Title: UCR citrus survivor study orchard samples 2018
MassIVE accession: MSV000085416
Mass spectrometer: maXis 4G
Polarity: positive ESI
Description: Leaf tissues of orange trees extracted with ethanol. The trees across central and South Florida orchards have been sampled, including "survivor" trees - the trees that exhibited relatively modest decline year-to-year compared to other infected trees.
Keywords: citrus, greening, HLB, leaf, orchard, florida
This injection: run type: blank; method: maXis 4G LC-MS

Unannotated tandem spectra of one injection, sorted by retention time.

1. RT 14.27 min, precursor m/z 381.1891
(91.1085;35.77) (137.0935;33.93) (163.0749;45.85) (166.0638;47.69) (169.0527;34.86) (179.1124;46.79) (193.0865;44.04) (194.0935;53.19) (197.0742;40.36) (209.0814;48.63) (223.0981;34.86) (228.0910;38.52) (231.1281;49.53) (235.1270;42.20) (241.1092;43.10) (249.1242;45.85) (274.8881;37.61) (281.1344;34.86) (293.1809;38.52) (307.1205;39.45) (379.1794;100.00) (379.2105;44.94)

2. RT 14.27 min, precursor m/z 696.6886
(95.0842;8.04) (102.0561;7.20) (130.0981;8.21) (195.0676;6.87) (209.0783;7.20) (264.2733;10.05) (265.1160;9.21) (282.2759;7.87) (296.2933;10.22) (300.2913;26.64) (303.1661;7.04) (311.2953;37.18) (312.3062;8.04) (323.3151;6.87) (328.3117;8.54) (341.1573;8.88) (385.1922;7.20) (410.3979;7.20) (675.6824;6.87) (693.6420;15.08) (694.6735;25.81) (696.6930;100.00)

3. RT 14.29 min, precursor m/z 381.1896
(82.9073;18.62) (123.0441;58.45) (137.0395;26.42) (137.0541;35.50) (176.0693;21.22) (181.0820;49.78) (193.0865;45.46) (197.0689;20.78) (209.0793;30.74) (223.1068;19.48) (225.1103;17.75) (251.1463;16.88) (253.1451;20.78) (255.1211;15.59) (265.1056;18.18) (267.1239;27.71) (279.1697;15.59) (321.2083;20.35) (379.1300;15.59) (379.1628;40.26) (379.2043;19.04) (381.1866;100.00)

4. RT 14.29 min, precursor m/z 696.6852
(133.1014;8.04) (195.0954;11.89) (253.1021;9.97) (262.2474;9.79) (268.2589;8.22) (280.2598;8.92) (282.2779;10.84) (298.2683;14.69) (300.2908;11.89) (303.2020;9.27) (311.2953;25.51) (312.3019;13.46) (355.0965;8.39) (382.4102;9.09) (438.4151;9.61) (677.7075;9.97) (678.7319;8.57) (693.5463;10.31) (693.6173;17.14) (694.6214;10.84) (694.6668;44.24) (696.6804;100.00)

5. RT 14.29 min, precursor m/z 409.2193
(112.0900;16.39) (123.0394;54.93) (149.0934;15.16) (177.0892;31.57) (179.0694;18.44) (193.0850;37.70) (206.0625;16.81) (223.0909;32.37) (237.1100;31.15) (238.1094;15.58) (251.1219;27.47) (263.1261;21.31) (296.1547;18.44) (309.1609;27.05) (347.1863;19.68) (349.1615;21.72) (351.2094;34.01) (353.2269;15.58) (363.2456;16.81) (407.2051;30.74) (407.2486;50.83) (409.2149;100.00)

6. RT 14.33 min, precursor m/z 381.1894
(83.0863;16.74) (111.0798;17.18) (123.0378;33.47) (137.0604;31.27) (163.1507;19.38) (179.0691;30.40) (181.0846;16.30) (208.1049;15.42) (209.0829;22.91) (219.0938;18.51) (221.1067;17.18) (237.1128;22.02) (253.1102;16.30) (254.7782;17.18) (295.1529;27.32) (309.1703;31.27) (337.2331;16.74) (343.1758;21.14) (378.8456;19.82) (379.1693;37.01) (379.2087;37.01) (381.1873;100.00)

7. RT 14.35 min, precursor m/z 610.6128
(80.0230;14.43) (115.0811;19.02) (123.0403;28.52) (153.0502;15.41) (193.0804;28.86) (247.1323;13.77) (255.2509;13.44) (282.2785;14.10) (285.3068;17.38) (295.1522;18.36) (296.2918;15.09) (309.2151;16.72) (336.3589;28.86) (340.3563;21.64) (350.3808;18.03) (355.4151;14.43) (368.3951;20.65) (383.3414;13.77) (409.2125;19.68) (419.2983;15.41) (608.5992;23.61) (610.6097;100.00)

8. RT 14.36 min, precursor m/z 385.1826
(121.0609;50.69) (121.0990;23.62) (123.0437;81.26) (135.0468;23.62) (136.0566;29.16) (137.0566;59.70) (178.0921;34.72) (179.0677;36.12) (185.8900;25.69) (197.0797;27.78) (216.0221;26.40) (237.1089;29.16) (255.1227;68.05) (256.9379;29.85) (323.1969;24.31) (337.2016;31.26) (338.3534;25.00) (353.1985;25.69) (383.1707;83.36) (383.2023;100.00) (383.2411;37.51) (383.2693;29.85)

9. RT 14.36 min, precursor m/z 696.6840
(83.0886;12.08) (171.1043;14.56) (197.0810;14.56) (205.0864;25.00) (209.0739;14.28) (236.0970;12.92) (253.1039;11.54) (262.1877;11.26) (265.2656;15.11) (294.3136;16.76) (296.2823;12.08) (297.2776;11.26) (311.2930;47.24) (325.1678;12.36) (327.1726;11.26) (359.3714;13.18) (409.1837;15.11) (445.1170;12.08) (693.6011;13.18) (694.5260;11.54) (694.6819;39.55) (696.6810;100.00)

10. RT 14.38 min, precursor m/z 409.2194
(123.0408;14.65) (125.0142;11.31) (135.1158;9.00) (167.0302;11.31) (177.0843;17.48) (179.0699;12.60) (182.0852;9.25) (183.0956;11.05) (194.0928;9.51) (253.0972;12.34) (267.1185;10.28) (294.1409;15.69) (310.1664;9.25) (337.1357;9.51) (339.1899;13.62) (350.1398;13.62) (361.2706;11.05) (361.9716;11.82) (407.1686;35.47) (407.2062;56.30) (407.3163;25.71) (409.2234;100.00)

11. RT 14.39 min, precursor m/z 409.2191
(111.0026;11.18) (111.0470;14.42) (123.0408;22.06) (145.9781;12.65) (164.0618;11.47) (168.0508;12.35) (179.1072;10.00) (181.0798;22.94) (191.0271;10.00) (194.1339;10.00) (223.0976;17.94) (235.1289;20.89) (237.1126;12.94) (293.1293;20.59) (295.0861;9.70) (323.1788;14.71) (349.1882;10.30) (407.1970;45.58) (407.2350;38.23) (407.2760;14.42) (407.3354;10.59) (409.2216;100.00)

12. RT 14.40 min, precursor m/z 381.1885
(109.0321;12.43) (121.0623;10.41) (123.0439;35.25) (137.0648;17.92) (165.0511;24.28) (179.0671;19.95) (179.1064;14.73) (180.0844;10.98) (187.0524;10.41) (191.0685;14.45) (191.1091;12.43) (208.1021;10.41) (209.0777;12.43) (212.0196;10.41) (251.0966;11.85) (293.1737;13.29) (307.1530;10.41) (335.2172;12.43) (348.1638;10.69) (379.1703;17.92) (379.2408;17.92) (381.1877;100.00)

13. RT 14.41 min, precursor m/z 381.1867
(121.0618;7.07) (139.0414;15.55) (165.0511;8.13) (177.0893;11.49) (179.0979;7.42) (181.0855;13.43) (193.0754;7.24) (195.0648;9.19) (223.0966;7.07) (251.0879;19.79) (253.1064;11.66) (263.0886;7.60) (279.1292;7.95) (305.1234;8.48) (307.1465;7.95) (317.0909;7.78) (317.1774;7.42) (319.2389;7.24) (323.1478;14.14) (379.1745;8.13) (379.2078;18.37) (381.1877;100.00)

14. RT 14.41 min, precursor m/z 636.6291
(123.0416;37.55) (124.0471;16.19) (196.1043;22.66) (236.2124;18.44) (250.2535;47.90) (252.2725;22.33) (270.2680;20.39) (276.1747;14.56) (285.3052;16.50) (294.8116;16.50) (311.2925;26.54) (323.1170;14.56) (336.3670;14.89) (354.3720;21.03) (355.3744;14.56) (620.6309;17.80) (633.1381;14.56) (633.5778;16.50) (633.6468;18.44) (634.1579;17.48) (634.6112;16.50) (636.6235;100.00)

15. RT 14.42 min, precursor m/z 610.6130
(137.0536;8.18) (195.0638;9.29) (198.0854;10.17) (251.1361;14.38) (252.2686;8.63) (255.1335;12.83) (269.2546;9.95) (280.3125;11.29) (282.2787;17.04) (299.3066;8.63) (307.1518;7.97) (309.3321;9.29) (310.3136;7.97) (348.3650;8.18) (364.3598;8.85) (365.1957;8.63) (365.3946;9.29) (382.4029;26.10) (387.3120;8.85) (607.6400;11.72) (608.3648;9.74) (610.6171;100.00)

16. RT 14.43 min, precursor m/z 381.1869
(121.0610;18.91) (123.0424;35.74) (137.0574;16.06) (169.0501;8.55) (179.0697;9.58) (207.0994;8.81) (209.0820;15.28) (237.1065;17.10) (239.0859;9.07) (265.1035;25.12) (267.1172;13.48) (281.1321;9.33) (287.0970;9.33) (295.1476;9.58) (297.1060;11.14) (308.1942;8.81) (333.2130;10.36) (334.3117;9.33) (379.1671;45.85) (379.2072;15.81) (379.2356;19.69) (381.1875;100.00)

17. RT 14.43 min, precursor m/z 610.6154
(122.0872;12.50) (125.0954;13.20) (165.0886;15.97) (181.0782;44.09) (237.1099;41.67) (239.0736;21.18) (251.0990;21.53) (253.0966;14.93) (255.2651;15.97) (261.1901;14.93) (263.1266;14.23) (294.2874;14.93) (308.2938;16.66) (311.1480;20.48) (350.3747;39.23) (368.3900;27.08) (369.3937;13.89) (535.5955;15.97) (551.2712;17.71) (594.6011;14.59) (607.6279;12.84) (610.6230;100.00)

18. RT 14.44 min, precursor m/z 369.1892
(97.0690;7.73) (123.0427;50.59) (137.0595;21.35) (149.0397;7.73) (151.0765;7.56) (179.1050;10.08) (181.0829;10.42) (183.0680;15.80) (197.0847;10.75) (206.0845;7.40) (207.1056;7.23) (221.1269;7.06) (223.0984;7.73) (237.1075;24.71) (255.0799;11.93) (293.1384;13.95) (307.1572;8.57) (308.1527;8.23) (350.2920;7.90) (367.1738;29.42) (367.2082;25.05) (369.1898;100.00)

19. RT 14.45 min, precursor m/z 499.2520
(85.0263;13.33) (101.0688;26.00) (117.9854;14.00) (123.0391;38.99) (123.0734;15.66) (137.0600;30.32) (181.0842;26.34) (222.1340;15.66) (237.1094;47.66) (251.0918;15.33) (255.1204;21.00) (263.1648;22.67) (283.1009;16.66) (319.1854;21.00) (369.1804;13.00) (370.2575;17.66) (371.1203;17.66) (380.7904;14.00) (497.2317;50.68) (497.2567;42.68) (497.3894;13.67) (499.2498;100.00)

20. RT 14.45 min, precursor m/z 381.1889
(123.0404;12.72) (129.0945;11.47) (135.1077;13.72) (137.0583;36.67) (139.0382;10.47) (154.0838;9.48) (181.0843;20.95) (195.0961;14.97) (207.1054;17.96) (235.0916;11.72) (254.1055;14.71) (255.1200;12.22) (268.1354;12.72) (270.1757;11.47) (293.1272;10.47) (295.1459;13.22) (307.1515;9.72) (320.1529;10.72) (379.1678;26.93) (379.2436;16.46) (379.2912;10.72) (381.1938;100.00)

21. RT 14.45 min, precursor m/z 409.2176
(107.0834;26.80) (123.0487;25.51) (129.0895;24.20) (162.9709;29.43) (164.0866;25.51) (177.0881;23.54) (195.1035;24.84) (219.1431;29.43) (221.0792;27.46) (221.1175;30.09) (235.0970;38.58) (237.1476;30.09) (261.0746;32.69) (279.1193;48.39) (281.1740;28.77) (293.1417;27.46) (351.1823;36.61) (387.9850;33.35) (407.1596;32.69) (407.2035;100.00) (407.2470;52.29) (407.2757;46.42)

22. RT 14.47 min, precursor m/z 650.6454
(123.1185;14.21) (177.0983;16.20) (236.2406;20.74) (264.2685;84.67) (265.2736;48.85) (266.2849;31.54) (279.1230;15.62) (281.2629;13.92) (282.2826;21.59) (284.2934;14.49) (368.4026;16.48) (376.3877;31.25) (378.4088;15.05) (395.4102;20.74) (396.4404;25.00) (630.6254;15.62) (632.6269;19.89) (633.6291;21.02) (634.6441;47.44) (647.3278;16.76) (648.6183;34.67) (650.6490;100.00)

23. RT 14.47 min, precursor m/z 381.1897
(121.0631;41.06) (123.0406;50.88) (164.0811;18.75) (171.1043;20.53) (181.1072;18.75) (195.0984;16.08) (203.1112;18.75) (207.1050;18.30) (209.0823;23.66) (221.0841;20.53) (224.1036;20.09) (233.1107;16.52) (239.0768;17.41) (240.2367;17.41) (251.1251;29.47) (293.1744;26.34) (294.1083;16.52) (307.1602;23.22) (307.1880;17.41) (379.1732;61.62) (379.2387;32.15) (381.1852;100.00)

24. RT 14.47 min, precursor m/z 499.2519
(95.0472;27.49) (123.0415;71.48) (169.0442;14.43) (179.0423;16.15) (181.0818;13.06) (183.0637;14.78) (226.9526;22.68) (235.1310;16.83) (237.1176;36.43) (255.1179;15.81) (293.2243;17.53) (296.1472;18.90) (312.1481;13.40) (343.2126;19.59) (349.1837;14.43) (364.1907;12.72) (415.2192;18.21) (428.3091;14.09) (496.2298;18.21) (497.1985;24.74) (497.2685;39.87) (499.2488;100.00)

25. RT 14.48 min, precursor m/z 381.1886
(95.0857;28.74) (107.9687;17.41) (121.1005;17.41) (124.0826;14.98) (125.0285;16.60) (137.0553;27.93) (152.0378;17.81) (237.1116;22.27) (247.1329;20.24) (250.1180;18.21) (251.1205;23.07) (252.1167;17.00) (253.1092;32.40) (265.1884;32.40) (279.1184;27.12) (311.1029;15.78) (321.1288;18.21) (338.1645;16.20) (379.1758;37.65) (379.2089;40.48) (379.2724;29.15) (381.1880;100.00)

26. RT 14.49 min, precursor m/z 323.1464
(91.0554;8.09) (96.0877;11.98) (116.9719;11.33) (123.0431;11.33) (124.0720;12.30) (131.0675;11.65) (137.0586;22.97) (169.0467;11.00) (179.0673;9.39) (181.0897;18.13) (185.0418;8.74) (203.1068;17.15) (219.0907;9.06) (223.0898;10.36) (235.1275;6.79) (267.1004;7.12) (303.1632;8.09) (313.7820;7.45) (321.1309;25.56) (321.2023;7.77) (321.2498;18.13) (323.1497;100.00)

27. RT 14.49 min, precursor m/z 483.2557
(99.0436;14.55) (121.0625;14.18) (138.0589;17.46) (193.0920;18.91) (197.0741;13.45) (198.0491;13.45) (209.0751;26.17) (217.1169;15.64) (223.0948;36.72) (239.0886;18.18) (239.1278;14.55) (279.0792;15.27) (298.9375;13.82) (316.9405;15.27) (319.1824;14.90) (342.2568;17.09) (349.1595;24.37) (452.3490;13.82) (478.8331;14.90) (481.2178;14.90) (481.2556;68.36) (483.2562;100.00)

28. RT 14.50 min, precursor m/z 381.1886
(121.0618;13.39) (137.0586;13.09) (156.1344;15.58) (157.0900;12.15) (163.0721;20.25) (181.0829;18.07) (193.0502;15.89) (193.0827;25.85) (194.0900;11.21) (198.0841;17.14) (209.0778;27.10) (235.1305;31.15) (237.1078;32.40) (245.0228;17.14) (255.1324;24.30) (261.1470;17.76) (265.0828;10.90) (293.1352;13.39) (379.1645;19.01) (379.2065;19.01) (379.2462;11.21) (381.1876;100.00)

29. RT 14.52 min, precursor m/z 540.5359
(137.0561;1.28) (226.9469;1.68) (251.1245;1.28) (256.2631;19.40) (257.2669;1.85) (282.2796;5.92) (283.2631;8.61) (284.2966;11.00) (285.2962;2.35) (295.1515;1.16) (299.3070;2.02) (300.2978;1.43) (311.2944;15.71) (312.2971;5.25) (313.3188;1.39) (336.9284;2.18) (353.2145;1.26) (537.3011;1.34) (537.5355;2.77) (538.3102;1.64) (538.5280;3.32) (540.5363;100.00)

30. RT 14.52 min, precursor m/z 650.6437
(95.0870;36.47) (153.0495;22.07) (197.0780;31.54) (205.1237;24.33) (264.2745;26.12) (265.2728;23.88) (266.2233;19.37) (280.2546;27.47) (284.2924;49.10) (319.1376;18.02) (325.6990;19.82) (352.3894;25.68) (378.4039;28.37) (397.4160;19.82) (630.6246;30.64) (634.6422;27.47) (635.6418;21.17) (647.4435;21.62) (647.5544;22.97) (648.5175;22.07) (648.6276;39.65) (650.6520;100.00)

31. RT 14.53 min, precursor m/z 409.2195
(80.9492;21.92) (125.0192;10.96) (135.0244;11.63) (137.0546;11.30) (197.0808;17.27) (203.0316;14.62) (207.1014;11.63) (221.1218;17.60) (293.1300;11.30) (307.2257;13.62) (309.2208;12.95) (310.3084;12.29) (313.1342;14.95) (335.1608;14.62) (340.1740;17.60) (349.2113;18.60) (351.1756;18.60) (381.1794;15.61) (407.1792;24.91) (407.2170;21.59) (407.2870;11.30) (409.2194;100.00)

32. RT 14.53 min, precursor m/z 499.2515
(90.9768;25.32) (121.0616;29.13) (124.0480;16.88) (131.0089;16.88) (136.0516;22.79) (139.0647;18.98) (157.0861;17.72) (181.0790;20.25) (184.8997;19.41) (195.0967;21.52) (205.0791;22.36) (223.0907;21.52) (226.9567;83.98) (251.1301;17.72) (311.1714;20.68) (349.2496;18.98) (362.9384;18.14) (430.9169;18.14) (434.1967;28.69) (497.2280;25.32) (497.2682;71.29) (499.2473;100.00)

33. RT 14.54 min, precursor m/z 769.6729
(158.9654;17.41) (164.9850;24.11) (180.9760;35.28) (195.0003;42.41) (196.9747;30.81) (197.0109;21.88) (213.0053;20.09) (216.9225;18.30) (223.0313;18.75) (226.9469;27.22) (229.0001;35.72) (229.9990;20.09) (300.2991;22.77) (309.0341;16.97) (309.1663;19.20) (362.9282;23.22) (373.1724;17.86) (510.8157;16.97) (642.6447;16.97) (738.8491;16.97) (766.8949;17.41) (769.6787;100.00)

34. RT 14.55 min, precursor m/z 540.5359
(81.0708;2.26) (119.0891;2.44) (200.9601;4.34) (212.2375;2.35) (256.2652;31.52) (257.2673;6.51) (281.2929;2.48) (282.2810;7.59) (283.2629;19.34) (284.2937;19.15) (285.3021;7.36) (293.1342;2.35) (300.3097;2.26) (311.2941;34.91) (312.2999;8.81) (336.9303;2.89) (537.2740;2.71) (537.5355;3.07) (537.6220;2.53) (538.3044;4.06) (538.5355;4.20) (540.5374;100.00)

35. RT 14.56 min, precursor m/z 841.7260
(124.1214;13.59) (137.0576;15.54) (158.9689;14.89) (226.9518;57.91) (237.1124;11.98) (243.9376;19.09) (283.2861;12.94) (286.9901;35.28) (300.0510;13.59) (307.1527;13.59) (430.9170;71.19) (463.3789;11.98) (559.4909;17.80) (563.5886;12.30) (579.5268;17.48) (587.5010;13.59) (828.0245;12.94) (837.7007;17.48) (838.7277;11.98) (838.7723;18.77) (839.6172;24.60) (841.7220;100.00)

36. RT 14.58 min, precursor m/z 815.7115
(90.9760;13.88) (135.0036;17.14) (158.9620;37.13) (184.8822;15.92) (207.0043;15.52) (216.9223;19.19) (218.0469;16.74) (220.1778;14.28) (226.9531;100.00) (258.9054;14.28) (275.0947;15.52) (283.0169;14.70) (294.9475;13.88) (299.0618;15.52) (311.1328;13.88) (417.8249;18.37) (430.9467;24.90) (446.1912;14.28) (473.9184;14.28) (499.8896;14.70) (813.6019;26.12) (815.7177;62.45)

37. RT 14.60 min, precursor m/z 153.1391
(95.0877;3.01) (124.9618;3.92) (135.0969;3.28) (153.1392;100.00)

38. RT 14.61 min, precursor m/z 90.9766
(78.9990;16.83) (79.9974;14.17) (80.9946;5.32) (88.0047;100.00) (89.0016;9.86)

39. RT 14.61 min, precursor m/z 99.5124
(78.9992;11.99) (83.9975;7.02) (88.0033;42.26) (89.0052;20.47) (92.9474;5.85) (94.0005;4.09) (97.0102;100.00) (98.0048;22.95)

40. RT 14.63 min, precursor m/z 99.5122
(78.9978;15.26) (83.9962;6.06) (88.0038;57.76) (89.0015;15.21) (97.0092;100.00) (98.0065;23.08)

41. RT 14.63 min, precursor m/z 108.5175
(78.9977;100.00) (85.0064;29.76) (86.0046;30.57) (88.0016;57.03) (89.0054;46.29) (96.0136;40.50) (97.0100;52.88) (98.0125;94.24) (99.9333;28.10)

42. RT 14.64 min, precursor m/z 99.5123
(78.9995;11.62) (83.9957;4.99) (87.0049;21.15) (88.0045;64.55) (89.0025;17.14) (97.0095;100.00) (98.0067;29.61)

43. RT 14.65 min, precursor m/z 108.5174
(76.9997;7.89) (77.9992;15.78) (79.0001;5.47) (80.9402;14.84) (82.9966;8.11) (85.0059;4.53) (86.0064;29.05) (87.0049;100.00) (88.0052;7.79) (89.0186;4.84) (95.0121;19.06) (96.0065;16.74) (97.0097;16.00) (98.0130;26.00) (98.9525;4.74) (99.9506;6.21)

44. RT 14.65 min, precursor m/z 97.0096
(79.0008;13.92) (84.9462;6.70) (85.0060;28.10) (86.0068;20.87) (87.0041;18.55) (88.0054;68.02) (94.0120;34.55) (97.0104;100.00)

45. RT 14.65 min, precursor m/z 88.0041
(76.0023;5.37) (77.0023;17.85) (77.9980;38.00) (80.9419;6.91) (80.9985;8.25) (82.9963;26.09) (83.9985;4.80) (85.0075;68.70) (85.0580;7.48) (86.0069;100.00) (88.0031;20.34)

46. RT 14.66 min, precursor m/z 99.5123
(78.9995;20.25) (79.9978;4.97) (83.9965;5.90) (87.0042;23.22) (88.0047;72.36) (89.0012;10.89) (96.0089;18.18) (97.0096;100.00) (98.0071;26.22)

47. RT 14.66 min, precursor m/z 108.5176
(76.8863;5.47) (77.0012;10.38) (77.9993;22.13) (78.0468;5.28) (80.9403;4.01) (81.9392;6.38) (86.0073;46.09) (87.0046;100.00) (88.0039;15.48) (95.0115;22.31) (96.0095;48.27) (97.0106;19.40) (97.9505;5.01) (98.0143;29.79) (99.0191;5.92) (106.0124;9.66)

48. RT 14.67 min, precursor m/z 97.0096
(77.0004;9.14) (77.9973;8.15) (82.9927;8.89) (85.0072;10.37) (86.0045;11.85) (87.0036;61.23) (88.0043;100.00) (89.0025;5.18) (90.9471;5.43) (94.0110;15.06) (94.9205;10.86) (95.0411;6.92) (97.0098;87.16)

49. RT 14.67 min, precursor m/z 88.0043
(76.9972;31.63) (77.9999;57.63) (81.9386;12.43) (81.9985;7.34) (82.9953;22.60) (84.0026;28.81) (85.0076;76.22) (86.0053;100.00) (88.0049;16.94)

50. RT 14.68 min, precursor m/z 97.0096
(79.0024;13.62) (84.9826;10.08) (85.0079;26.98) (86.0083;16.08) (87.0041;22.07) (88.0043;42.24) (89.0011;11.44) (90.8809;4.63) (94.0121;25.34) (97.0083;100.00)

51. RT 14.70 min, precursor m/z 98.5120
(77.9985;36.35) (78.9987;27.49) (85.9970;4.93) (87.0036;100.00) (88.0038;45.02) (93.0574;4.82) (96.0086;38.99) (97.0092;63.96)

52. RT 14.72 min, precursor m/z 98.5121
(76.9345;7.37) (77.0024;11.52) (78.0004;25.34) (79.0034;8.29) (82.9966;23.27) (83.9526;10.37) (83.9976;9.68) (87.0042;100.00) (88.0048;62.45) (89.0013;20.74) (90.9478;17.97) (96.0091;68.65) (97.0089;57.13)

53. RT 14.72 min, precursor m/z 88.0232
(77.0010;42.56) (78.0005;49.66) (79.9439;17.42) (82.9975;31.60) (85.0088;21.28) (86.0081;100.00)

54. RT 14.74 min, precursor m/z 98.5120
(77.9993;17.25) (87.0041;100.00) (88.0061;11.56) (96.0095;86.18) (97.0097;22.08)

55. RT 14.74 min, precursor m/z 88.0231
(77.0008;41.74) (77.9985;45.38) (81.9999;12.33) (82.9970;22.41) (86.0077;100.00)

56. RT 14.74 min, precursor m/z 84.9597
(81.5161;9.52) (84.9599;100.00)

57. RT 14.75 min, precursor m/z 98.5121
(77.9992;15.39) (82.9965;6.09) (87.0042;100.00) (88.0046;17.13) (88.0223;5.18) (96.0093;69.14) (97.0101;18.52)

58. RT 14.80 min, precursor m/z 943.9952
(84.9565;10.87) (109.0448;10.25) (120.0824;10.87) (130.1054;8.70) (172.0766;9.31) (276.9246;9.31) (335.8073;10.25) (474.8296;13.66) (499.1636;13.98) (612.8454;11.80) (623.6194;12.11) (665.6090;14.60) (677.9437;9.01) (735.4896;12.42) (768.9016;9.94) (770.4184;10.56) (784.8873;9.01) (792.5830;11.49) (828.5080;10.87) (868.6739;9.01) (904.9462;11.18) (943.9921;100.00)

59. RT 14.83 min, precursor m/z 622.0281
(125.9928;2.85) (186.9642;6.73) (191.9601;2.78) (227.9309;4.72) (246.9179;4.53) (248.9956;4.21) (262.9461;4.01) (278.0024;2.78) (289.9429;4.14) (311.9502;5.44) (331.9606;2.98) (351.9567;3.88) (393.9698;6.93) (413.9793;2.78) (455.9853;5.24) (477.9940;2.85) (540.0078;13.53) (554.5995;3.04) (556.0502;3.17) (558.0152;3.56) (582.8239;2.91) (622.0292;100.00)

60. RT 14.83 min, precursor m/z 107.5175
(77.9991;23.80) (86.0047;13.33) (87.0041;100.00) (93.0155;12.70) (96.0088;16.50) (96.9991;13.33)

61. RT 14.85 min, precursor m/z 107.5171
(76.9993;13.87) (77.9996;24.82) (81.9969;13.87) (86.0073;82.47) (87.0040;39.77) (95.0131;18.25) (95.0286;15.33) (96.0102;100.00) (97.9720;12.77) (97.9954;11.32) (99.0043;14.97) (105.0140;12.04)

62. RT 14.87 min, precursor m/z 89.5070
(77.9988;20.83) (82.9963;4.97) (87.0040;100.00)

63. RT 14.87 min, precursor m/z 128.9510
(79.0134;3.14) (80.1005;3.33) (81.0167;3.14) (86.9358;2.55) (87.0011;3.43) (87.9552;1.57) (88.0732;3.43) (88.9531;3.53) (100.0065;4.02) (102.0549;7.55) (106.0000;3.53) (111.9688;2.35) (113.9484;2.55) (114.9543;4.90) (115.9167;3.73) (116.9711;3.53) (117.0379;3.92) (117.9270;2.65) (118.0152;3.33) (118.9494;5.59) (118.9655;6.47) (128.9506;100.00)
